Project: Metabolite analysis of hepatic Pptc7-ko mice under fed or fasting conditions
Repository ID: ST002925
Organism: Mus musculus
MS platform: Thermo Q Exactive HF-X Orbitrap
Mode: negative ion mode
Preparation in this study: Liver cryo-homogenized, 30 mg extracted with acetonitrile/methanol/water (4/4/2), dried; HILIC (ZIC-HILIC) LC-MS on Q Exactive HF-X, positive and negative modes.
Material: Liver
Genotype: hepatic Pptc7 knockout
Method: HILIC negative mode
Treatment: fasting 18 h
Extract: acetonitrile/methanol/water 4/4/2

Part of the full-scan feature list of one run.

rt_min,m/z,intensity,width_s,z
2.43,228.160,9.3e5,11,-
2.44,91.029,1.1e6,20,-
2.44,92.024,8.3e5,20,-
2.45,516.810,1.1e6,29,-
2.48,208.065,3.9e6,14,1
2.50,596.289,2.1e6,18,1
2.50,171.042,1.1e6,11,-
2.52,516.288,4.3e6,5,-
2.52,384.153,2.8e6,9,1
2.52,133.946,1.2e6,9,-
2.52,513.530,8.4e5,6,-
2.52,599.263,7.4e5,10,1
2.52,134.146,7.4e5,6,-
2.52,154.876,7.3e5,7,-
2.53,119.946,1.1e6,28,-
2.54,370.101,9.6e5,8,-
2.57,125.899,8.3e5,33,-
2.58,130.956,9.7e5,25,-
2.59,516.290,2.8e6,8,-
2.59,210.931,9.5e5,29,-
2.60,136.007,2.3e6,5,-
2.60,208.934,2.2e6,30,-
2.62,123.901,1.9e6,46,-
2.62,116.972,1.1e6,17,-
2.62,117.136,7.0e5,11,-
2.63,112.998,8.2e5,12,-
2.64,500.268,1.5e6,26,-
2.65,361.202,2.7e6,18,-
2.65,199.058,1.9e6,21,-
2.65,555.273,1.7e6,20,-
2.65,91.029,1.3e6,11,-
2.66,202.033,1.8e6,15,-
2.66,213.043,7.0e5,23,-
2.66,71.049,6.9e5,25,-
2.68,285.207,2.4e6,13,-
2.68,124.971,9.3e5,59,-
2.68,362.206,7.4e5,16,-
2.69,291.021,1.3e6,15,-
2.73,244.897,1.7e6,19,-
2.74,186.113,9.3e5,10,-
2.77,136.007,4.7e6,19,1
2.79,114.935,3.9e6,252,-
2.80,91.029,1.1e6,6,-
2.80,185.006,8.3e5,22,-
2.83,122.021,7.5e5,21,-
2.86,276.969,2.4e6,20,-
2.86,509.289,1.5e6,21,1
2.87,267.160,1.0e6,16,-
2.87,91.029,9.8e5,4,-
2.87,253.145,6.6e5,17,-
2.88,85.999,9.8e5,146,-
2.89,128.009,7.0e5,14,-
2.89,155.125,6.7e5,32,-
2.90,91.029,1.0e6,8,-
2.94,128.017,8.8e5,39,-
2.94,385.223,8.6e5,29,1
2.94,261.024,6.7e5,16,-
2.95,507.273,2.8e6,20,1
2.95,594.273,1.7e6,31,1
2.95,516.280,1.0e6,5,-
2.96,157.012,2.6e6,16,-
2.97,200.129,3.6e6,30,-
2.97,135.060,7.2e5,9,-
2.99,85.003,2.0e6,8,-
3.06,91.029,1.1e6,4,-
3.06,255.985,1.0e6,18,-
3.08,201.113,6.4e5,17,-
3.08,885.551,2.1e6,68,-
3.08,175.024,1.1e6,19,-
3.10,135.060,8.4e5,4,-
3.10,256.977,8.3e5,18,-
3.12,91.029,1.2e6,5,-
3.18,122.024,7.2e5,15,-
3.20,293.052,5.8e6,21,-
3.20,483.086,1.4e6,12,1
3.20,299.037,1.2e6,25,-
3.20,390.945,7.7e5,24,1
3.20,402.086,6.8e5,11,-
3.20,375.055,6.5e5,13,-
3.21,116.928,6.3e6,234,-
3.21,85.003,2.1e6,19,-
3.21,116.025,1.8e6,170,-
3.21,308.997,1.4e6,23,-
3.21,91.029,1.2e6,6,-
3.22,136.027,3.6e6,23,-
3.23,217.034,4.8e6,24,1
3.23,220.009,3.5e6,23,1
3.24,380.105,2.4e6,14,1
3.25,401.083,3.9e6,15,-
3.27,886.554,1.2e6,53,-
3.29,279.039,3.5e6,27,1
3.29,245.067,1.6e6,18,-
3.29,333.094,1.2e6,23,-
3.29,462.956,1.2e6,19,-
3.29,158.938,1.1e6,188,-
3.29,326.069,1.1e6,22,1
3.29,347.047,9.9e5,22,-
3.29,308.063,9.6e5,25,-
3.29,416.168,8.7e5,17,-
3.29,361.126,8.4e5,26,-
3.29,244.059,8.0e5,19,-
3.32,307.062,5.2e6,24,-
3.32,487.132,5.1e6,10,1
3.32,331.078,2.2e6,12,-
3.32,509.114,1.8e6,13,1
3.32,283.192,1.5e6,15,1
3.32,242.816,1.1e6,16,-
3.32,91.029,1.0e6,3,-
3.32,407.069,9.1e5,20,-
3.32,328.040,8.3e5,18,-
3.32,591.117,7.5e5,9,-
3.33,200.056,3.0e6,20,1
3.33,152.035,2.2e6,21,1
3.33,347.110,1.9e6,16,-
3.33,540.987,6.9e5,10,-
3.34,84.950,3.8e6,54,-
3.34,82.029,2.1e6,23,-
3.35,140.035,1.8e6,21,-
3.35,122.024,1.1e6,11,-
3.35,286.068,6.6e5,17,-
3.36,111.019,4.9e6,25,1
3.36,124.006,1.1e6,31,-
3.37,243.305,8.0e5,16,-
3.37,154.876,7.5e5,32,-
3.38,208.028,5.9e6,29,1
3.38,303.029,2.0e6,17,1
3.38,458.984,1.2e6,15,-
3.39,245.078,2.4e6,15,1
3.39,168.033,1.0e6,18,-
3.42,112.051,1.4e6,12,-
3.45,142.020,2.3e6,141,-
3.45,91.029,1.3e6,12,-
3.45,244.897,1.7e6,33,-
3.45,474.854,1.5e6,62,-
3.45,169.011,6.9e5,25,-
3.46,124.001,2.1e6,47,-
3.46,516.289,2.1e6,15,-
3.47,210.044,2.7e6,37,1
3.47,85.003,2.3e6,4,-
3.47,116.025,1.7e6,18,-
3.47,93.009,1.3e6,244,-
3.47,594.788,8.3e5,65,-
3.48,512.839,1.4e6,45,-
3.52,396.876,6.5e5,73,-
3.53,255.089,9.2e5,14,-
3.53,494.828,1.8e6,61,-
3.53,197.043,9.1e5,22,-
3.53,313.898,7.2e5,29,-
3.54,131.071,2.5e6,27,-
3.56,516.287,2.2e6,4,-
3.56,572.806,1.3e6,60,-
3.56,452.818,1.1e6,45,-
3.56,337.236,9.6e5,39,-
3.56,434.807,7.8e5,50,-
3.56,534.821,7.4e5,39,-
3.57,313.931,1.6e6,29,-
3.57,91.029,1.1e6,3,-
3.58,115.039,6.0e6,31,-
3.58,124.001,2.0e6,27,-
3.58,112.051,1.9e6,14,-
3.58,305.023,1.3e6,41,-
3.58,168.015,6.7e5,8,-
3.58,167.931,6.5e5,25,-
3.59,85.003,2.1e6,27,-
3.60,91.029,9.6e5,3,-
3.60,148.969,7.3e5,32,-
3.64,164.057,1.2e6,21,-
3.68,91.029,1.1e6,6,-
3.68,131.071,2.9e6,5,-
3.71,495.828,6.8e5,27,-
3.72,516.289,2.8e6,19,-
3.73,257.176,2.9e6,20,-
3.73,131.071,2.9e6,12,1
3.77,112.040,2.6e6,9,-
3.77,117.055,3.0e6,3,-
3.79,112.040,2.5e6,13,-
3.79,251.079,7.4e5,27,-
3.80,150.905,3.9e6,23,-
3.80,151.144,2.7e6,8,-
3.80,104.042,2.4e6,13,-
3.80,151.148,1.1e6,3,-
3.80,154.876,9.9e5,3,-
3.80,140.907,8.9e5,3,-
3.80,232.694,8.2e5,3,-
3.80,146.849,7.4e5,3,-
3.80,155.125,6.8e5,13,-
3.81,91.029,1.2e6,10,-
3.85,152.023,4.0e6,25,-
3.87,326.046,1.0e6,22,-
3.88,116.025,1.7e6,10,-
3.88,137.035,1.3e6,32,-
3.88,303.060,1.2e6,22,-
3.88,470.828,9.2e5,45,1
3.88,324.992,6.7e5,23,-
3.89,104.042,3.2e6,4,-
3.92,516.289,2.8e6,22,-
3.92,210.103,2.2e6,14,1
3.93,117.045,3.0e6,13,1
3.93,91.029,1.0e6,3,-
3.94,117.055,3.2e6,4,-
